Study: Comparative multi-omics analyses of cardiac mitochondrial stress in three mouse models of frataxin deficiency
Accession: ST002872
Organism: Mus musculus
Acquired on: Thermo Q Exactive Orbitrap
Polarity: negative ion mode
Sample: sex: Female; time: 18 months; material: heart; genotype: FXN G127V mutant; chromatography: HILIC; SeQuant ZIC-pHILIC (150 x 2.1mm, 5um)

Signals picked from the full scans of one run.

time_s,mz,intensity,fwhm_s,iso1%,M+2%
21,122.025,4.0e5,19,-,-
30,122.025,3.5e5,12,-,-
32,129.019,6.7e5,17,-,-
34,112.052,3.9e6,167,-,-
39,89.024,1.5e6,8,-,-
46,89.024,1.4e6,5,-,-
57,122.025,3.1e5,12,-,-
78,129.019,6.2e5,40,-,-
92,146.046,3.2e5,5,-,-
92,145.062,2.5e5,5,-,-
109,209.949,3.1e5,8,11,16
113,417.322,3.2e6,11,25,4
113,434.266,3.1e5,11,26,-
113,461.099,2.6e5,11,13,-
113,374.245,2.4e5,11,23,-
114,389.291,5.5e5,12,24,-
114,541.359,2.4e5,12,31,-
116,426.967,1.0e6,10,9,5
116,293.179,2.8e5,11,17,-
116,640.400,1.9e5,7,36,-
117,265.148,3.1e7,10,13,4
117,117.019,1.3e6,88,-,-
117,325.184,8.0e5,11,22,5
117,311.169,5.8e5,11,17,5
117,531.303,4.0e5,7,28,7
117,473.218,3.5e5,14,35,-
117,397.086,3.0e5,11,16,-
118,88.004,1.0e6,15,-,-
118,297.153,5.4e5,11,18,5
118,483.317,3.7e5,12,30,-
119,283.264,1.9e6,16,18,2
119,327.233,2.4e5,12,25,-
119,303.233,2.0e5,12,25,-
120,281.248,3.4e5,15,18,-
122,279.233,6.2e5,14,20,-
122,269.122,2.9e5,10,15,-
122,425.276,2.7e5,11,21,-
123,255.233,2.0e6,16,18,1
123,249.153,3.1e5,10,13,-
123,277.217,2.9e5,12,19,-
124,88.004,1.0e6,9,-,-
125,305.179,1.3e6,12,15,5
125,122.025,2.9e5,64,-,-
127,251.202,1.8e5,14,16,-
127,269.212,1.8e5,19,18,-
128,168.989,9.4e6,7,3,-
128,212.979,5.0e6,7,4,-
128,267.196,3.6e5,11,16,-
128,227.202,2.9e5,15,17,-
128,239.129,2.7e5,9,14,-
129,225.186,5.6e5,11,16,-
130,223.170,8.9e5,10,13,-
130,233.046,3.5e5,9,-,-
133,241.181,9.2e5,10,14,-
133,110.025,3.7e5,552,-,-
134,199.170,1.6e6,10,13,-
134,239.165,9.7e5,10,16,-
135,197.155,5.3e5,9,12,-
135,405.228,2.8e5,15,26,-
138,289.184,3.2e5,13,16,-
139,215.165,7.1e5,10,12,-
141,255.010,2.0e5,9,-,-
142,213.150,1.1e6,10,14,-
144,171.139,7.8e5,10,10,-
152,157.123,1.1e6,13,10,-
155,187.134,1.5e6,9,11,-
156,146.966,8.4e5,190,-,-
157,88.004,1.0e6,65,-,-
162,248.080,1.0e6,19,28,-
164,143.108,4.9e5,22,12,-
165,187.007,2.1e6,9,8,4
169,239.033,3.8e5,8,7,-
173,241.072,3.4e5,18,25,-
177,242.176,3.9e5,5,-,-
177,129.092,2.2e5,8,-,-
178,159.102,4.3e6,5,9,-
178,89.024,1.3e6,12,-,-
178,187.134,2.3e5,6,12,-
179,145.087,2.1e5,5,-,-
181,207.012,3.2e5,9,9,-
186,122.025,2.3e5,13,-,-
187,89.024,1.3e6,20,-,-
191,112.986,5.8e6,22,2,1
195,172.991,7.2e5,18,7,-
200,122.025,2.3e5,6,-,-
204,89.024,1.3e6,21,-,-
208,234.098,6.2e5,29,10,-
208,115.076,3.0e5,54,7,-
208,121.041,2.6e5,25,8,-
213,112.052,2.9e6,27,-,-
216,122.025,2.5e5,34,-,-
217,117.019,1.2e6,36,-,-
217,88.004,9.7e5,36,-,-
220,277.059,3.0e5,26,12,31
221,301.104,2.2e5,26,14,-
222,241.083,3.4e5,26,10,-
225,89.024,1.3e6,26,-,-
229,112.052,2.9e6,9,-,-
241,122.025,2.3e5,21,-,-
246,117.019,1.2e6,77,-,-
246,88.004,9.7e5,57,-,-
247,89.024,1.2e6,21,-,-
257,131.071,4.4e5,30,7,-
257,119.947,2.6e5,165,-,-
263,234.098,5.7e5,36,10,-
270,89.024,1.2e6,21,-,-
271,204.030,2.2e5,26,-,-
279,263.044,4.1e5,18,-,-
279,179.035,2.5e5,22,9,-
279,287.088,1.9e5,18,-,-
280,227.067,3.8e5,18,9,-
287,111.020,1.7e6,20,7,1
288,162.077,5.8e5,18,7,-
292,192.066,3.1e5,19,13,-
295,158.082,3.8e5,27,-,-
296,89.024,1.2e6,14,-,-
296,233.103,4.3e5,17,10,-
301,206.085,3.2e6,18,9,4
301,131.071,9.8e5,18,7,-
307,88.004,9.3e5,27,-,-
311,87.045,2.1e5,20,-,-
314,156.066,1.9e5,20,9,-
316,117.056,1.5e6,6,-,-
316,117.019,9.6e5,9,-,-
320,122.025,2.4e5,6,-,-
321,326.110,1.3e7,17,13,2
321,302.066,5.7e6,19,11,32
321,117.019,1.0e6,18,-,-
321,178.051,3.8e5,14,-,-
322,266.089,2.9e6,16,11,1
322,329.085,2.1e6,19,10,2
322,312.095,5.6e5,17,13,-
324,134.047,7.0e6,22,6,-
324,124.991,8.3e5,14,2,5
325,117.056,3.0e6,14,6,-
325,141.017,2.7e6,287,-,-
326,201.113,2.2e5,15,12,-
327,116.972,2.0e5,46,-,-
329,89.024,1.3e6,33,-,-
339,122.025,2.3e5,27,-,-
347,112.052,4.0e6,34,-,-
353,144.066,1.0e6,14,7,-
356,89.024,1.3e6,5,-,-
356,122.025,2.1e5,13,-,-
363,325.065,2.0e5,15,13,-
366,279.039,2.7e6,16,9,31
366,306.058,1.6e6,19,10,2
366,303.083,7.9e5,15,13,2
366,133.992,2.4e5,14,-,-
367,243.062,4.5e6,15,9,1
370,228.051,1.9e5,15,12,-
375,287.161,8.8e5,15,13,-
375,151.061,3.5e5,19,6,-
376,212.002,8.5e5,23,-,-
380,134.895,3.0e5,31,-,-
381,142.051,1.6e6,15,7,-
385,135.031,3.5e6,15,5,-
385,147.066,1.4e6,11,7,-
385,156.005,2.5e5,80,-,-
385,217.034,2.3e5,17,8,-
386,208.986,1.1e6,20,6,32
386,210.044,4.0e5,13,6,5
386,124.004,2.0e5,466,-,-
390,89.024,1.4e6,39,-,-
390,135.971,5.5e5,29,-,-
390,122.025,2.3e5,38,-,-
390,168.005,2.3e5,6,-,-
390,124.999,2.0e5,15,-,-
391,117.019,1.2e6,125,-,-
391,96.970,4.9e5,23,-,-
394,103.040,1.5e6,4,-,-
394,236.005,2.8e5,38,-,-
394,204.066,2.3e5,13,12,-
396,299.006,2.1e5,29,-,-
399,103.040,1.7e7,8,-,-
400,215.073,8.4e5,9,8,-
400,214.077,1.9e5,10,-,-
402,89.024,1.5e6,14,-,-
402,253.093,4.0e5,16,12,-
405,103.040,2.0e7,14,0,1
405,104.043,9.8e5,16,2,-
405,146.966,4.1e5,14,-,-
407,164.072,5.7e6,15,10,-
413,143.035,2.9e5,54,7,-
417,131.071,1.0e6,17,7,-
417,99.045,2.0e5,15,7,-
419,122.025,2.3e5,32,-,-
420,130.087,7.3e6,15,0,-
420,158.118,4.7e5,14,10,-
420,131.090,4.6e5,15,7,-
420,202.108,2.6e5,14,8,-
420,155.002,1.9e5,112,-,-
423,132.012,3.2e5,12,-,-
430,89.024,1.5e6,27,-,-
430,88.004,9.9e5,119,-,-
431,281.099,6.2e5,15,11,-
431,254.080,4.7e5,16,10,-
434,218.103,1.4e7,14,10,1
434,267.073,3.1e6,15,11,1
434,437.214,1.6e6,11,21,4
